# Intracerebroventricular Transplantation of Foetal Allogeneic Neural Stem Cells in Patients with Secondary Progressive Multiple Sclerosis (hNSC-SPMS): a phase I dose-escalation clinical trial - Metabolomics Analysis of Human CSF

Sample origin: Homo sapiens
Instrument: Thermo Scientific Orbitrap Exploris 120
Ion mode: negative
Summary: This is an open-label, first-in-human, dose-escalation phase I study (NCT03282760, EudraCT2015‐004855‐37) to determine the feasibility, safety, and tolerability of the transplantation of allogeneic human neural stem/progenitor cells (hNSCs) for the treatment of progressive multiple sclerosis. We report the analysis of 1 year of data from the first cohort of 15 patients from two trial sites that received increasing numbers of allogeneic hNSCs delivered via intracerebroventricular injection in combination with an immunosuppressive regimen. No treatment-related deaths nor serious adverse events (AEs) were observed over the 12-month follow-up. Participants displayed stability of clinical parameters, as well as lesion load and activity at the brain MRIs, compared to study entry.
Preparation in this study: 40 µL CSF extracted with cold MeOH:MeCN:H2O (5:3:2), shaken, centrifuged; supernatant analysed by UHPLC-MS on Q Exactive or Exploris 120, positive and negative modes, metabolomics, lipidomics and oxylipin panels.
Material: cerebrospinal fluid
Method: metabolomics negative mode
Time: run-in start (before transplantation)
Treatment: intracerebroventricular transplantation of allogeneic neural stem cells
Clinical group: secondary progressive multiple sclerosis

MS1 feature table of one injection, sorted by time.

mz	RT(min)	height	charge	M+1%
544.065	2.22	3.2e5	1	50
377.004	2.22	3.1e5	-	-
403.325	2.22	2.4e5	-	-
279.197	2.22	2.3e5	-	-
318.980	2.22	2.3e5	-	-
527.075	2.22	2.0e5	-	-
408.269	2.22	2.0e5	-	-
509.261	2.22	1.8e5	-	-
385.260	2.22	1.8e5	-	-
469.293	2.22	1.8e5	-	-
421.299	2.22	1.7e5	-	-
393.016	2.22	1.6e5	-	-
308.198	2.22	1.4e5	-	-
585.528	2.22	1.2e5	-	-
412.171	2.22	1.2e5	-	-
335.117	2.22	9.9e4	-	-
594.123	2.22	9.9e4	-	-
185.118	2.22	9.5e4	-	-
343.249	2.22	8.6e4	-	-
225.008	2.23	1.1e6	-	-
893.156	2.23	1.0e6	-	-
311.223	2.23	9.4e5	1	19
352.207	2.23	7.6e5	-	-
403.289	2.23	6.5e5	-	-
669.175	2.23	4.7e5	1	62
269.212	2.23	3.4e5	-	-
433.012	2.23	3.1e5	-	-
381.241	2.23	2.9e5	-	-
331.051	2.23	1.5e5	-	-
153.869	2.23	1.4e5	-	-
284.974	2.23	1.3e5	-	-
954.123	2.23	1.1e5	-	-
342.173	2.23	1.1e5	-	-
746.138	2.23	8.4e4	-	-
525.041	2.23	7.7e4	-	-
174.887	2.23	7.6e4	-	-
804.612	2.23	7.0e4	-	-
136.892	2.23	9.6e5	-	-
417.341	2.23	9.2e5	-	-
405.286	2.23	9.1e5	-	-
240.023	2.23	7.4e5	-	-
473.385	2.23	4.3e5	1	42
391.270	2.23	2.5e5	-	-
445.085	2.23	2.2e5	-	-
420.153	2.23	1.8e5	-	-
303.020	2.23	1.3e5	-	-
227.005	2.23	1.3e5	-	-
413.166	2.23	1.1e5	-	-
793.168	2.23	9.3e4	-	-
389.077	2.23	1.1e6	-	-
435.082	2.23	8.6e5	-	-
563.381	2.23	8.4e5	-	-
306.197	2.23	7.0e5	1	27
225.150	2.23	7.0e5	-	-
83.050	2.23	5.7e5	-	-
127.040	2.23	3.7e5	-	-
353.200	2.23	3.4e5	-	-
804.106	2.23	3.3e5	1	71
421.281	2.23	3.0e5	-	-
392.317	2.23	2.7e5	-	-
521.083	2.23	2.3e5	-	-
822.117	2.23	1.9e5	-	-
226.007	2.23	1.7e5	-	-
387.293	2.23	1.6e5	-	-
163.040	2.23	1.3e5	-	-
275.054	2.23	1.2e5	-	-
326.188	2.23	1.2e5	-	-
381.029	2.23	1.1e5	-	-
418.325	2.23	1.1e5	-	-
312.172	2.23	1.0e5	-	-
859.091	2.23	9.7e4	-	-
112.052	2.23	7.5e4	-	-
407.265	2.24	1.1e6	-	-
183.139	2.24	6.2e5	-	-
330.073	2.24	5.0e5	-	-
253.217	2.24	3.5e5	-	-
367.222	2.24	3.1e5	-	-
405.304	2.24	3.0e5	-	-
403.270	2.24	2.4e5	-	-
155.002	2.24	2.3e5	-	-
823.115	2.24	2.3e5	1	43
507.031	2.24	2.2e5	-	-
501.416	2.24	2.0e5	-	-
342.178	2.24	1.9e5	-	-
897.153	2.24	1.8e5	-	-
427.182	2.24	1.5e5	-	-
645.130	2.24	1.4e5	-	-
457.212	2.24	9.0e4	-	-
599.060	2.24	1.2e6	-	-
243.197	2.24	5.8e5	-	-
449.061	2.24	3.2e5	-	-
446.242	2.24	2.2e5	-	-
577.049	2.24	1.6e5	-	-
121.030	2.24	1.3e5	-	-
155.874	2.25	2.1e5	-	-
173.025	2.25	1.4e6	-	-
317.055	2.25	1.0e6	-	-
301.041	2.25	9.0e5	-	-
136.863	2.25	8.9e5	-	-
127.897	2.25	3.8e5	-	-
126.905	2.25	3.5e5	-	-
701.594	2.25	3.5e5	-	-
485.020	2.26	1.3e6	-	-
931.131	2.26	7.4e5	1	39
379.216	2.26	5.9e5	-	-
930.133	2.26	5.5e5	-	-
161.914	2.26	3.9e5	-	-
125.900	2.26	3.8e5	-	-
368.265	2.26	3.5e5	-	-
821.116	2.26	2.8e5	-	-
509.362	2.26	1.1e6	-	-
895.155	2.26	8.9e5	1	50
343.171	2.26	7.7e5	-	-
225.008	2.26	7.4e5	-	-
894.157	2.26	7.2e5	-	-
444.245	2.26	6.5e5	-	-
528.070	2.26	6.4e5	-	-
511.359	2.26	6.2e5	-	-
302.985	2.26	5.8e5	-	-
929.133	2.26	5.5e5	-	-
803.106	2.26	4.6e5	-	-
469.283	2.26	3.8e5	-	-
536.381	2.26	3.8e5	-	-
409.136	2.26	2.6e5	-	-
526.203	2.26	2.3e5	-	-
441.263	2.26	2.2e5	-	-
253.142	2.27	1.2e6	-	-
579.412	2.27	9.4e5	-	-
352.206	2.27	2.9e5	-	-
563.221	2.27	1.2e6	-	-
392.317	2.27	2.8e5	-	-
507.012	2.28	1.3e6	-	-
471.079	2.28	1.1e6	-	-
743.139	2.28	8.6e5	1	76
226.987	2.28	7.9e5	-	-
503.069	2.28	5.2e5	-	-
479.108	2.28	5.0e5	-	-
587.221	2.28	3.2e5	-	-
525.042	2.28	3.1e5	-	-
166.994	2.28	3.0e5	-	-
391.289	2.28	2.3e5	-	-
134.866	2.28	9.2e5	-	-
581.104	2.28	7.0e5	-	-
509.010	2.28	6.5e5	-	-
689.288	2.28	4.1e5	-	-
581.049	2.28	1.9e5	-	-
511.008	2.28	1.5e5	-	-
505.051	2.28	5.1e5	-	-
65.015	2.28	3.5e5	-	-
575.070	2.28	2.6e5	-	-
272.231	2.28	2.2e5	-	-
225.796	2.28	1.4e5	-	-
301.006	2.29	8.3e5	-	-
523.062	2.29	8.2e5	-	-
595.102	2.29	7.2e5	1	57
339.200	2.29	6.9e5	-	-
282.995	2.29	6.2e5	-	-
393.105	2.29	2.4e5	-	-
462.117	2.29	2.2e5	-	-
446.242	2.29	2.2e5	-	-
344.175	2.29	1.5e5	-	-
445.085	2.29	1.3e6	1	37
353.049	2.29	1.3e6	-	-
387.097	2.29	1.2e6	-	-
463.095	2.29	1.1e6	1	32
357.014	2.29	8.3e5	-	-
356.084	2.29	7.0e5	-	-
526.091	2.29	6.0e5	-	-
619.283	2.29	5.6e5	-	-
242.039	2.29	5.0e5	-	-
167.020	2.29	3.7e5	-	-
125.899	2.29	2.9e5	-	-
617.483	2.29	1.4e5	-	-
142.020	2.29	1.4e5	-	-
284.268	2.29	1.1e5	-	-
317.072	2.30	8.8e5	-	-
376.074	2.30	3.6e5	-	-
248.582	2.30	2.3e5	-	-
147.947	2.30	1.2e5	-	-
818.159	2.30	1.0e5	-	-
174.887	2.30	9.3e4	-	-
485.020	2.30	1.2e6	1	33
662.056	2.30	7.4e5	1	54
82.954	2.30	3.2e5	-	-
953.122	2.30	2.3e5	1	84
275.036	2.30	2.2e5	-	-
488.017	2.30	2.2e5	-	-
366.168	2.30	2.2e5	-	-
509.261	2.30	1.9e5	-	-
713.014	2.30	1.8e5	-	-
471.263	2.30	1.6e5	-	-
340.203	2.30	1.5e5	-	-
256.236	2.30	1.5e5	-	-
129.056	2.30	1.4e5	-	-
66.010	2.30	1.4e5	-	-
535.413	2.30	1.3e5	-	-
617.102	2.30	1.3e5	-	-
820.563	2.30	1.2e5	-	-
372.294	2.30	1.1e5	-	-
729.142	2.31	1.1e6	1	62
463.059	2.31	1.1e6	1	24
665.120	2.31	9.4e5	1	37
271.228	2.31	7.9e5	-	-
539.092	2.31	7.8e5	1	25
297.153	2.31	6.0e5	-	-
593.122	2.31	5.4e5	-	-
691.142	2.31	3.0e5	-	-
391.020	2.31	2.9e5	-	-
732.140	2.31	2.4e5	1	54
329.288	2.31	2.1e5	-	-
716.126	2.31	1.8e5	-	-
116.972	2.31	1.8e5	-	-
715.013	2.31	1.5e5	-	-
746.119	2.31	1.5e5	-	-
685.115	2.31	1.4e5	-	-
301.078	2.31	1.3e5	-	-
421.299	2.31	1.2e5	-	-
595.120	2.31	8.6e5	1	37
248.080	2.31	5.1e5	-	-
277.033	2.31	1.3e5	-	-
451.291	2.31	1.2e5	-	-
171.103	2.31	1.2e5	-	-
269.212	2.32	5.7e5	1	17
283.049	2.32	2.9e5	-	-
420.153	2.32	1.6e5	-	-
426.187	2.32	1.6e5	-	-
655.068	2.32	1.2e5	-	-
613.076	2.32	9.1e4	-	-
731.139	2.32	5.7e5	-	-
594.123	2.32	3.6e5	-	-
526.203	2.32	1.4e5	-	-
692.141	2.32	1.1e5	-	-
155.874	2.32	1.1e5	-	-
707.151	2.32	1.1e5	-	-
179.056	2.32	1.1e5	-	-
426.323	2.32	1.0e5	-	-
160.937	2.32	9.4e4	-	-
479.118	2.32	8.4e4	-	-
618.101	2.32	7.6e4	-	-
958.150	2.32	7.3e4	-	-
847.626	2.32	6.8e4	-	-
143.992	2.32	6.7e4	-	-
445.085	2.32	8.5e5	1	34
526.091	2.32	6.9e5	1	35
253.075	2.32	2.6e5	-	-
614.358	2.32	1.4e5	-	-
103.004	2.32	1.1e5	-	-
201.957	2.32	1.0e5	-	-
402.278	2.32	8.7e4	-	-
129.019	2.32	7.0e4	-	-
325.184	2.33	9.6e5	-	-
136.863	2.33	6.4e5	-	-
705.097	2.33	5.6e5	1	55
216.854	2.33	4.9e5	-	-
333.138	2.33	3.1e5	-	-
221.155	2.33	3.0e5	-	-
715.126	2.33	2.5e5	-	-
197.155	2.33	2.3e5	-	-
512.362	2.33	2.1e5	-	-
732.116	2.33	2.0e5	-	-
293.179	2.33	1.8e5	-	-
393.159	2.33	1.7e5	-	-
653.048	2.33	1.6e5	-	-
443.141	2.33	1.6e5	-	-
352.207	2.33	1.6e5	-	-
667.117	2.33	1.5e5	-	-
709.092	2.33	1.4e5	-	-
279.164	2.33	1.4e5	-	-
537.384	2.33	1.2e5	-	-
401.141	2.33	1.2e5	-	-
677.550	2.33	1.1e5	-	-
379.244	2.33	9.3e4	-	-
163.040	2.33	9.1e4	-	-
168.989	2.33	9.0e4	-	-
356.281	2.33	7.8e4	-	-
908.209	2.33	7.7e4	-	-
669.121	2.33	6.6e5	1	56
943.184	2.33	3.6e5	1	82
561.018	2.33	2.9e5	-	-
403.270	2.33	1.7e5	-	-
733.116	2.33	1.5e5	-	-
355.249	2.33	1.4e5	-	-
702.597	2.33	1.1e5	-	-
261.985	2.33	1.1e5	-	-
506.052	2.33	9.7e4	-	-
509.064	2.34	1.0e6	-	-
487.017	2.34	6.8e5	-	-
309.184	2.34	1.9e5	-	-
160.868	2.34	1.0e5	-	-
411.234	2.34	6.6e4	-	-
333.228	2.34	1.0e6	-	-
507.031	2.34	7.8e5	-	-
357.013	2.34	3.8e5	-	-
437.128	2.34	2.9e5	-	-
946.183	2.34	2.8e5	1	59
659.027	2.34	1.8e5	-	-
418.344	2.34	1.5e5	-	-
361.278	2.34	1.3e5	-	-
436.041	2.35	7.8e5	-	-
413.016	2.35	7.2e5	-	-
377.039	2.35	3.8e5	-	-
433.317	2.35	3.1e5	-	-
282.995	2.35	2.8e5	-	-
281.249	2.35	1.3e5	-	-
313.042	2.35	1.2e5	-	-
298.051	2.35	1.1e5	-	-
92.928	2.35	9.7e4	-	-
215.033	2.35	7.9e4	-	-
223.082	2.35	7.1e4	-	-
94.925	2.35	6.5e4	-	-
649.089	2.35	2.5e5	-	-
426.188	2.35	2.0e5	-	-
237.044	2.35	1.3e5	-	-
409.262	2.35	6.4e4	-	-
389.040	2.36	6.8e5	1	22
515.067	2.36	3.9e5	-	-
517.064	2.36	2.1e5	-	-
593.428	2.36	1.7e5	-	-
327.094	2.36	1.7e5	-	-
377.300	2.36	1.5e5	-	-
427.182	2.36	1.2e5	-	-
391.125	2.36	9.5e4	-	-
515.450	2.36	7.1e5	1	35
669.299	2.36	7.4e4	-	-
559.039	2.37	5.8e5	1	39
586.058	2.37	2.9e5	-	-
297.244	2.37	2.2e5	-	-
87.009	2.37	2.1e5	-	-
803.160	2.37	1.8e5	1	59
94.981	2.37	1.7e5	-	-
588.342	2.37	1.2e5	-	-
789.145	2.37	1.2e5	-	-
300.030	2.37	9.1e4	-	-
822.116	2.37	8.3e4	-	-
291.200	2.37	7.6e4	-	-
806.135	2.37	4.2e5	-	-
808.134	2.37	2.1e5	1	57
463.096	2.37	1.7e5	-	-
493.033	2.37	1.4e5	-	-
417.286	2.37	1.4e5	-	-
342.173	2.37	9.9e4	-	-
285.243	2.37	9.2e4	-	-
485.272	2.37	6.5e4	-	-
449.312	2.37	6.4e4	-	-
599.060	2.37	1.1e6	1	42
635.037	2.37	1.0e6	-	-
637.034	2.37	7.0e5	1	33
441.066	2.37	2.0e5	-	-
445.113	2.37	1.2e5	-	-
171.103	2.37	8.7e4	-	-
409.273	2.38	1.4e6	1	23
511.358	2.38	5.6e5	-	-
419.302	2.38	4.7e5	-	-
647.128	2.38	3.6e5	1	41
646.131	2.38	2.9e5	-	-
651.086	2.38	2.1e5	-	-
669.175	2.38	2.1e5	-	-
672.149	2.38	1.6e5	-	-
451.292	2.38	7.8e4	-	-
311.169	2.39	1.3e6	-	-
211.046	2.39	1.3e6	-	-
450.093	2.39	1.3e6	1	24
169.034	2.39	1.1e6	-	-
247.044	2.39	8.6e5	-	-
74.991	2.39	8.2e5	-	-
300.026	2.39	6.8e5	-	-
519.104	2.39	6.6e5	1	47
301.023	2.39	6.2e5	-	-
357.014	2.39	3.6e5	-	-
167.020	2.39	2.9e5	-	-
484.996	2.39	2.8e5	-	-
103.040	2.39	2.8e5	-	-
441.263	2.39	2.7e5	-	-
74.990	2.39	2.2e5	-	-
449.019	2.39	2.2e5	-	-
150.989	2.39	2.1e5	-	-
295.228	2.39	1.6e5	-	-
817.158	2.39	1.6e5	-	-
126.965	2.39	6.8e5	-	-
89.024	2.39	6.2e5	-	-
645.130	2.39	5.4e5	-	-
594.376	2.39	2.6e5	-	-
326.188	2.39	2.5e5	-	-
585.529	2.39	2.2e5	-	-
143.991	2.39	1.5e5	-	-
407.257	2.40	1.2e6	-	-
595.102	2.40	7.5e5	1	41
409.254	2.40	3.8e5	-	-
451.021	2.40	2.7e5	-	-
199.170	2.40	2.0e5	-	-
503.065	2.41	1.3e6	-	-
509.101	2.41	1.1e6	-	-
523.116	2.41	9.1e5	-	-
445.085	2.41	8.6e5	1	25
302.005	2.41	7.5e5	-	-
581.031	2.41	7.4e5	-	-
123.902	2.41	7.3e5	-	-
303.003	2.41	5.7e5	-	-
94.981	2.41	1.9e5	-	-
393.105	2.41	1.7e5	-	-
